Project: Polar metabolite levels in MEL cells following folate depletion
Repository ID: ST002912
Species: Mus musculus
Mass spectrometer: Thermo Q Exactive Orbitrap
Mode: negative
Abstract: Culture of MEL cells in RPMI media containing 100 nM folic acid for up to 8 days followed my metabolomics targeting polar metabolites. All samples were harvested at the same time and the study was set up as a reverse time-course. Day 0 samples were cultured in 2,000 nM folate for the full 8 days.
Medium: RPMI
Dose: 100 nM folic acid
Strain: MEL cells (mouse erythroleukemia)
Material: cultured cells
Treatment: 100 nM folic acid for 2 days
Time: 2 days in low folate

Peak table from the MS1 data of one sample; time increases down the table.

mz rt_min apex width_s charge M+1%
146.025 2.30 5.6e4 64 - -
143.916 2.30 4.5e4 74 - -
193.109 2.33 9.4e4 15 - -
306.078 2.33 5.9e4 68 - -
120.973 2.33 5.3e4 80 - -
244.014 2.33 5.2e4 19 - -
197.050 2.33 4.7e4 9 - -
863.571 2.33 3.9e4 22 - -
871.663 2.33 3.5e4 23 - -
289.094 2.33 3.4e4 7 - -
93.035 2.35 8.1e4 45 - -
724.534 2.35 4.4e4 57 - -
141.056 2.35 3.3e4 32 - -
197.083 2.38 3.8e4 124 - -
105.056 2.40 5.0e4 13 - -
144.046 2.40 4.7e4 9 - -
223.029 2.40 3.2e4 28 - -
172.098 2.42 7.5e4 36 - -
873.677 2.42 5.4e4 44 - -
220.147 2.42 4.2e4 19 - -
752.555 2.42 3.6e4 39 - -
203.003 2.45 2.3e5 10 - -
113.061 2.45 7.1e4 45 - -
199.008 2.47 1.2e5 15 - -
172.992 2.52 1.2e5 10 - -
211.062 2.52 4.4e4 33 - -
149.001 2.54 4.9e5 12 1 6
151.041 2.54 2.2e5 13 - -
958.526 2.54 4.8e4 28 2 97
127.040 2.54 3.5e4 35 - -
171.013 2.57 4.9e5 13 1 9
138.020 2.57 9.0e4 20 - -
454.319 2.57 7.7e4 39 - -
206.083 2.57 6.6e4 29 - -
179.012 2.57 5.4e4 10 - -
202.055 2.57 5.0e4 32 - -
229.998 2.57 3.2e4 7 - -
134.007 2.59 2.6e5 16 - -
131.072 2.59 2.6e5 31 - -
92.022 2.59 2.3e5 12 - -
307.156 2.59 4.8e4 59 - -
281.177 2.59 3.2e4 67 - -
96.009 2.59 3.2e4 7 - -
74.991 2.62 2.1e5 10 - -
159.030 2.62 9.9e4 23 - -
355.066 2.62 6.0e4 17 - -
93.002 2.62 5.5e4 15 - -
247.065 2.62 5.3e4 25 - -
180.034 2.62 4.1e4 17 - -
165.056 2.62 3.6e4 20 - -
726.549 2.62 3.3e4 28 - -
241.074 2.64 6.9e4 20 - -
255.125 2.64 3.4e4 108 - -
181.088 2.64 3.2e4 12 - -
149.082 2.69 5.9e4 13 - -
371.061 2.71 5.3e5 17 1 19
227.141 2.71 9.3e4 93 - -
128.072 2.71 4.0e4 54 - -
778.531 2.71 3.1e4 12 - -
181.992 2.74 5.4e4 13 - -
154.015 2.74 3.2e4 70 - -
310.176 2.74 3.2e4 41 - -
204.052 2.76 2.4e5 20 - -
232.925 2.76 1.6e5 10 - -
296.083 2.76 9.7e4 17 - -
160.044 2.76 8.3e4 23 - -
148.052 2.79 4.8e4 15 - -
289.094 2.81 1.1e5 17 - -
192.067 2.81 4.3e4 33 - -
293.152 2.81 3.9e4 33 - -
241.120 2.81 3.1e4 12 - -
220.066 2.84 1.5e5 29 - -
206.013 2.84 1.0e5 19 - -
459.328 2.84 9.0e4 249 - -
72.009 2.84 7.9e4 10 - -
869.582 2.84 3.4e4 10 - -
170.102 2.84 3.3e4 39 - -
233.104 2.86 3.1e5 41 1 11
84.009 2.86 2.5e5 31 - -
102.020 2.86 3.8e4 22 - -
254.068 2.86 3.7e4 12 - -
297.048 2.86 3.6e4 98 - -
134.895 2.86 3.5e4 125 - -
232.925 2.91 1.9e5 6 - -
141.020 2.91 6.3e4 12 - -
123.009 2.91 3.5e4 9 - -
128.018 2.91 3.2e4 25 - -
126.002 2.93 5.6e4 22 - -
192.043 2.93 5.0e4 29 - -
164.036 2.93 3.9e4 51 - -
229.145 2.93 3.1e4 15 - -
188.987 2.96 1.1e5 9 - -
188.093 2.96 7.7e4 32 - -
215.141 2.96 3.9e4 22 - -
327.192 2.98 3.2e4 63 - -
133.087 3.01 8.5e4 31 - -
190.055 3.03 5.4e5 22 1 9
273.092 3.03 1.4e5 39 - -
185.040 3.03 1.2e5 22 - -
125.900 3.03 7.7e4 44 - -
108.996 3.03 4.2e4 12 - -
172.041 3.03 3.7e4 10 - -
460.177 3.05 3.8e4 12 - -
185.112 3.05 3.1e4 19 - -
125.036 3.08 9.7e4 29 - -
136.052 3.08 9.2e4 7 - -
149.028 3.08 5.1e4 17 - -
257.079 3.08 4.6e4 13 - -
313.130 3.08 4.1e4 22 - -
182.965 3.08 3.1e4 111 - -
232.925 3.10 3.7e5 6 - -
132.057 3.10 3.2e5 4 - -
205.036 3.10 3.1e5 29 - -
106.041 3.10 3.1e5 7 - -
107.037 3.10 2.3e5 9 - -
145.052 3.10 1.6e5 7 - -
163.063 3.10 1.3e5 7 - -
148.052 3.10 1.3e5 4 - -
158.083 3.10 1.2e5 44 - -
189.078 3.10 8.5e4 7 - -
98.949 3.10 6.7e4 12 - -
130.041 3.10 6.5e4 9 - -
448.214 3.10 4.2e4 20 - -
152.535 3.10 4.1e4 115 - -
165.079 3.10 4.0e4 9 - -
204.089 3.10 4.0e4 22 - -
162.049 3.10 3.9e4 18 - -
220.147 3.10 3.9e4 57 - -
99.045 3.10 3.8e4 77 - -
186.114 3.13 1.2e5 26 - -
85.066 3.13 4.5e4 20 - -
223.603 3.13 3.9e4 16 - -
105.056 3.15 1.3e5 12 - -
356.173 3.15 4.7e4 70 - -
195.906 3.15 4.6e4 101 - -
209.031 3.15 3.1e4 38 - -
161.046 3.18 3.3e5 20 - -
176.021 3.18 2.5e5 15 2 22
375.032 3.18 1.5e5 16 1 25
165.093 3.18 3.9e4 41 - -
146.966 3.18 3.9e4 31 - -
317.116 3.18 3.7e4 20 - -
91.040 3.18 3.7e4 19 - -
391.006 3.18 3.6e4 9 - -
194.906 3.20 2.3e5 117 - -
235.109 3.20 3.7e4 25 - -
207.140 3.22 3.9e4 74 - -
145.087 3.22 3.5e4 48 - -
127.030 3.25 4.4e5 12 - -
126.056 3.25 4.2e4 98 - -
144.112 3.25 3.1e4 32 - -
176.039 3.27 5.3e5 23 1 8
194.940 3.27 1.5e5 9 - -
154.948 3.27 1.5e5 7 - -
173.958 3.27 1.1e5 7 - -
174.955 3.27 6.2e4 9 - -
137.987 3.27 3.8e4 154 - -
220.179 3.27 3.4e4 44 - -
95.980 3.30 5.8e5 12 - -
232.925 3.30 4.9e5 6 - -
130.015 3.30 2.9e5 15 - -
131.035 3.30 1.1e5 29 - -
96.978 3.32 4.1e5 15 - -
88.988 3.32 9.8e4 32 - -
146.029 3.35 8.7e4 20 - -
257.925 3.35 3.2e4 6 - -
201.125 3.37 6.5e4 36 - -
257.031 3.40 1.6e5 15 - -
307.196 3.40 4.6e4 127 - -
174.013 3.40 3.6e4 9 - -
117.056 3.42 4.8e5 25 1 5
392.121 3.42 1.2e5 34 - -
117.929 3.42 6.6e4 202 - -
152.987 3.42 6.3e4 12 - -
156.953 3.42 4.2e4 138 - -
209.990 3.42 3.4e4 16 - -
142.999 3.42 3.3e4 22 - -
130.932 3.44 4.3e5 47 - -
132.930 3.44 1.8e5 106 - -
174.023 3.44 4.0e4 22 - -
139.077 3.44 3.6e4 51 - -
161.010 3.47 6.1e5 15 1 6
220.029 3.47 1.2e5 19 - -
169.000 3.47 6.4e4 16 - -
95.986 3.47 3.7e4 10 - -
118.023 3.47 3.7e4 9 - -
109.942 3.49 3.4e4 88 - -
114.937 3.52 5.3e5 22 - -
145.051 3.52 2.0e5 19 - -
256.093 3.52 7.4e4 23 - -
321.114 3.52 4.6e4 29 - -
276.019 3.52 3.2e4 19 - -
123.902 3.54 2.9e5 163 - -
116.935 3.54 2.3e5 138 - -
125.901 3.54 1.0e5 19 - -
174.017 3.54 8.7e4 195 - -
231.136 3.57 8.2e4 41 - -
134.865 3.57 6.6e4 51 - -
212.835 3.57 3.2e4 9 - -
255.089 3.59 4.4e5 22 - -
